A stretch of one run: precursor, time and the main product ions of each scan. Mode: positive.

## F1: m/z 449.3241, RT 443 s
449.3214:999 327.2357:142 133.1217:132 157.0946:125 52.9694:122 95.0867:122 177.1274:122 280.7513:122 319.1038:107 319.1926:107

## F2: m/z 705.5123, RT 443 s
705.5131:999 703.4321:173 267.1295:150 401.2546:130 703.5137:119 449.2261:109 571.3677:109 236.1547:103 419.2564:100 364.2166:97

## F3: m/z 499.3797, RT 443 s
499.3738:999 497.3358:107 293.1804:106 497.3668:95 339.2887:82 171.1112:75 409.0230:75 303.1919:73 165.0912:72 93.0705:68

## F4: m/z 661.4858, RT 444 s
661.4862:999 659.4570:88 409.1893:62 409.1794:53 98.1099:43 151.0724:41 405.2678:41 515.3078:41 612.3829:41 252.8721:38

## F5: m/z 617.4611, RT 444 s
617.4612:999 615.4257:60 317.1697:57 597.7198:27 189.1269:26 334.2076:25 428.3727:25 95.0848:25 171.0801:25 221.1165:25

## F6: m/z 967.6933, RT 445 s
967.6884:999 499.3729:109 521.3785:73 929.1082:69 99.0457:66 144.0823:65 245.1958:65 451.2982:65 691.5343:65 195.1185:61

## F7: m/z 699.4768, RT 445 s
699.4771:999 697.4781:119 401.2276:104 362.9292:64 403.2434:61 226.9512:58 542.4357:53 252.8803:52 158.9694:48 582.6726:47

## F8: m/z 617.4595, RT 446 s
617.4605:999 615.4156:111 105.0710:67 615.4913:47 184.0746:45 173.1410:44 347.1887:38 503.5408:38 335.2081:36 211.0964:35

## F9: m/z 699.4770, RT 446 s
699.4763:999 697.4751:126 401.2336:103 403.2307:49 695.4547:48 696.4372:48 339.2832:46 635.3651:45 344.8141:42 402.2274:40

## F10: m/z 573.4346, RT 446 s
573.4345:999 474.2238:30 282.6939:29 249.1222:29 155.0974:25 163.0746:24 205.0976:23 471.3011:23 251.1002:22 314.2810:22

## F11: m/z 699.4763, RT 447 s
699.4789:999 401.2344:63 697.4793:53 155.1033:37 445.2434:36 513.3768:35 696.4885:30 685.4648:27 445.3245:27 697.5787:26

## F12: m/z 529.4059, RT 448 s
529.4086:999 121.1002:34 66.0140:25 201.1709:25 175.1116:23 107.0888:23 253.1368:22 90.0274:22 104.0630:21 151.0726:21

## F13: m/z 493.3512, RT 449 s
453.3344:999 454.3423:417 493.3499:411 159.1150:174 452.8335:128 454.2775:118 376.3036:106 276.2918:104 143.0889:98 490.3448:92

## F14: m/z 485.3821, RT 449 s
485.3800:999 229.8180:30 133.0600:28 324.3866:27 184.9664:27 232.1025:26 342.2420:24 139.0716:22 291.7454:22 341.7860:21

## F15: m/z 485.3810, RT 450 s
485.3832:999 354.0130:29 384.7862:29 430.8579:27 483.3735:26 302.9705:26 483.3397:24 465.1611:23 483.1025:23 226.0472:23

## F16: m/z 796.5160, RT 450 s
796.5151:999 794.5224:172 793.5447:154 794.5386:150 794.5070:145 184.0733:140 305.1534:122 755.6014:103 703.8823:101 468.3592:83

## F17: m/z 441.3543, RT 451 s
441.3561:999 157.1146:51 119.0845:50 128.0661:48 172.1220:47 105.0653:44 211.8357:42 144.0895:40 145.0958:40 169.9869:40

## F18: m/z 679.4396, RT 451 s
679.4415:999 677.4689:158 505.3463:119 365.1958:104 211.0911:75 424.2098:72 421.1887:65 423.1983:64 618.4108:64 506.3517:56

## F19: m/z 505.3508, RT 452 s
505.3481:999 223.1288:156 224.1388:105 199.1049:68 125.0975:60 280.3418:60 187.8765:59 408.9991:59 354.0355:57 163.1101:55

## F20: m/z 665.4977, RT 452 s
665.4937:999 409.2641:193 663.4586:165 353.2280:156 662.4062:82 662.5400:69 133.9559:62 662.3577:62 662.4445:62 139.0902:61

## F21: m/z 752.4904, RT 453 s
752.4887:999 749.4670:121 750.4382:70 750.4862:70 443.2918:53 335.2581:48 366.1361:44 748.5307:43 289.2747:42 313.2682:42

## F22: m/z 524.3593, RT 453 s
524.3594:999 522.3891:31 507.4082:30 521.3918:28 142.9402:27 209.1168:26 125.0954:25 163.1509:25 460.3282:25 253.1621:24

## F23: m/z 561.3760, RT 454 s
561.3743:999 249.1091:364 305.1363:139 250.1221:93 559.4004:82 285.1332:67 251.1193:66 263.1616:63 154.0814:62 234.1153:62

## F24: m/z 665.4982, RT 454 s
665.4968:999 663.4696:85 409.2609:82 353.2313:79 662.4455:59 547.3467:55 354.2396:41 663.3524:37 155.1174:34 265.0393:33

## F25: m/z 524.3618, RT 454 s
524.3614:999 522.4151:25 522.3387:23 493.5833:20 431.3543:18 159.1202:17 503.0332:17 253.1466:16 436.6524:16 120.0131:15

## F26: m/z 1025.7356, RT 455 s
1025.7284:999 265.9716:54 503.3618:52 599.3119:52 1023.7030:45 1023.7542:44 1022.7209:43 1023.5784:40 129.9885:36 505.3503:36

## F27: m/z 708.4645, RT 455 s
708.4643:999 706.4609:81 705.4606:79 705.3882:65 706.3799:59 447.2997:29 453.2515:28 365.1348:25 365.1801:25 688.4326:23

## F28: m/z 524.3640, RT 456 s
524.3630:999 522.4211:66 485.3555:49 483.3336:36 184.8901:33 486.3560:28 519.9962:27 78.8760:27 516.8677:26 239.1380:24

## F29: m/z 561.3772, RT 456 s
561.3702:999 524.8637:275 279.1021:157 259.1518:149 250.1076:146 305.2078:135 559.3394:135 297.0510:132 135.0771:129 559.4033:129

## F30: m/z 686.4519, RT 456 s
686.4512:999 684.4918:83 683.4905:53 684.4547:44 435.2203:37 209.0852:34 683.4261:31 385.2316:29 298.9148:28 401.2082:28

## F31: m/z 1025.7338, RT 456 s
1025.7318:999 286.9968:87 499.3715:86 585.4144:83 1023.6732:83 727.4484:68 459.2138:65 216.0765:64 277.1853:61 1022.6558:61

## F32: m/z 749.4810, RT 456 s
749.4826:999 747.5314:483 561.3749:322 267.1191:306 629.4646:254 225.1161:243 493.2410:243 321.1434:237 181.0823:224 278.1329:224

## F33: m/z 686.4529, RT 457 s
686.4523:999 684.4927:32 361.2363:32 683.4763:30 385.2331:27 336.2249:26 505.3497:22 547.4058:22 353.2232:20 269.1370:20

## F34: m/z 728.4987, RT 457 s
728.4938:999 387.2472:89 346.1629:64 665.5066:54 725.4891:52 227.1275:47 227.1521:47 670.4230:46 453.2493:46 483.3634:43

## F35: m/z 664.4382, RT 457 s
664.4379:999 661.4689:95 662.4314:87 662.4777:68 353.2336:51 409.2566:45 547.3674:42 354.2287:40 350.1707:36 621.4369:36

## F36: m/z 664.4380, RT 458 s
664.4368:999 661.4594:58 662.4373:36 407.2430:21 441.3096:20 636.7069:20 481.3557:19 335.2448:19 203.8467:17 142.9462:17

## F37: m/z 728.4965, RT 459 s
728.4979:999 664.9353:74 664.4332:45 726.5154:41 725.4680:35 324.1822:34 642.4186:32 726.5536:31 483.3670:30 725.5051:30

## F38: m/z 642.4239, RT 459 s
642.4235:999 639.4460:56 477.3253:34 280.1528:28 274.1464:27 227.1280:24 439.3777:22 640.4537:21 320.1511:21 472.2662:19

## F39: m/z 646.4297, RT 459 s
643.4297:999 642.9257:756 644.4164:432 317.1731:225 262.1455:202 585.3892:181 643.9207:170 646.4371:169 472.2676:158 234.1485:149

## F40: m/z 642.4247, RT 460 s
642.4233:999 639.4472:43 317.1690:38 320.1536:27 278.1391:21 584.3863:21 586.3972:21 477.3096:20 280.1518:20 343.2257:20

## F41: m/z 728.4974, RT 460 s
728.4955:999 726.4810:63 665.4747:62 725.1746:62 642.9148:51 725.5042:50 306.1649:47 642.4083:43 401.2290:42 671.4467:40

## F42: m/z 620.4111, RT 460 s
620.4120:999 617.4442:40 177.1146:25 347.2166:22 397.3730:19 618.8587:19 321.1248:18 609.9107:18 471.3314:16 618.4400:16

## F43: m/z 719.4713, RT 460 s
719.4710:999 717.4799:252 531.3636:241 211.0916:179 437.2106:153 716.4721:135 121.0979:123 563.3892:110 465.2454:108 532.3615:97

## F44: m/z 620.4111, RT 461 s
620.4122:999 617.4426:67 618.4333:40 361.2010:38 602.4451:23 348.2307:21 397.3850:21 332.1789:20 259.1000:19 458.1463:19

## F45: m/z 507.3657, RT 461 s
507.3655:999 505.3983:188 505.3327:159 379.2483:97 161.1026:95 505.2603:88 195.1353:86 371.7465:86 108.9383:84 226.1431:84

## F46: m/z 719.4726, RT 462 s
719.4747:999 716.4788:287 267.1587:255 532.3706:250 717.4914:221 267.1259:202 478.3254:187 679.4732:165 447.3016:153 533.3819:153

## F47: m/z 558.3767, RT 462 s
558.3738:999 555.3821:404 446.2470:335 500.3738:321 556.3939:316 291.1308:302 109.1044:279 267.1537:260 276.1363:260 314.1613:260

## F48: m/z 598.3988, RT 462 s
598.4000:999 529.3821:23 596.5874:19 596.4691:15 140.1546:15 279.1081:14 317.1707:14 386.0824:13 532.4059:13 581.4623:12

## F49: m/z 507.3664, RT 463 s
507.3662:999 195.1010:203 505.3425:189 257.2501:170 155.1033:169 251.1236:148 252.1404:108 313.2833:102 504.8804:98 212.9077:94

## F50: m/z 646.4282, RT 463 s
646.4269:999 526.3917:300 576.8834:275 234.1497:263 643.4511:258 317.1709:255 216.1360:235 534.2944:233 347.2184:213 171.0983:208

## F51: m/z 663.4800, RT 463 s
663.4798:999 409.2194:350 661.4603:290 407.2444:274 455.3806:248 477.3472:229 361.2462:216 125.0970:204 227.1308:195 505.3542:195

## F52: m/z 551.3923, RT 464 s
551.3918:999 549.3799:185 125.8525:79 478.2418:76 211.1356:75 415.5112:72 549.4388:72 341.3064:71 505.3271:66 254.7367:65

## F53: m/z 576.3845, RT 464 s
576.3853:999 573.3815:105 574.3958:54 507.3557:23 318.1767:19 323.1875:16 355.3237:16 573.9222:16 226.9630:16 511.4019:15

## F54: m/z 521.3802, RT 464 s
521.3821:999 265.1454:168 209.1147:159 519.3793:121 95.0460:115 159.0973:113 135.0860:111 243.9054:109 267.1601:107 320.2452:101

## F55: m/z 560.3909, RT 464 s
560.3954:999 500.3662:692 236.1262:662 218.1163:299 190.1222:290 191.1284:287 208.1264:272 388.2470:269 305.1725:263 501.3787:251

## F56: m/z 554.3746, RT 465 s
554.3755:999 551.3937:112 552.3925:60 391.2825:23 551.0381:20 279.1661:20 389.2421:20 226.9513:17 542.3951:16 551.7330:15

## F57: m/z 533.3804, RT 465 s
533.3819:999 221.1133:112 531.3663:105 525.9933:98 121.0980:88 206.1099:88 180.0267:84 185.0665:84 249.1126:83 273.1477:81

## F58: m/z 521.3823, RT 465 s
521.3826:999 519.3647:423 209.1131:351 313.2763:291 223.1302:179 235.1326:155 420.4020:150 320.8686:141 419.8640:138 252.8743:135

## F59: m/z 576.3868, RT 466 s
576.3865:999 573.4117:278 574.4283:244 574.3876:178 317.1742:167 573.4865:93 319.1526:79 234.1092:75 381.7620:74 523.1512:71

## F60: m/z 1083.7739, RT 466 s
1083.7759:999 226.9498:90 391.2690:64 589.3980:55 1081.7081:46 158.9758:46 262.8972:44 401.9407:43 327.1212:42 362.9185:42

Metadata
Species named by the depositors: Homo sapiens
MS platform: maXis
Study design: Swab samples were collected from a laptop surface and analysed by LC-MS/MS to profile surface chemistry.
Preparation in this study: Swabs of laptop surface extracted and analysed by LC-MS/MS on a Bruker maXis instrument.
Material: laptop surface swab
Setting: laptop surface
Dataset: laptop v3
Tags: Laptop
Repository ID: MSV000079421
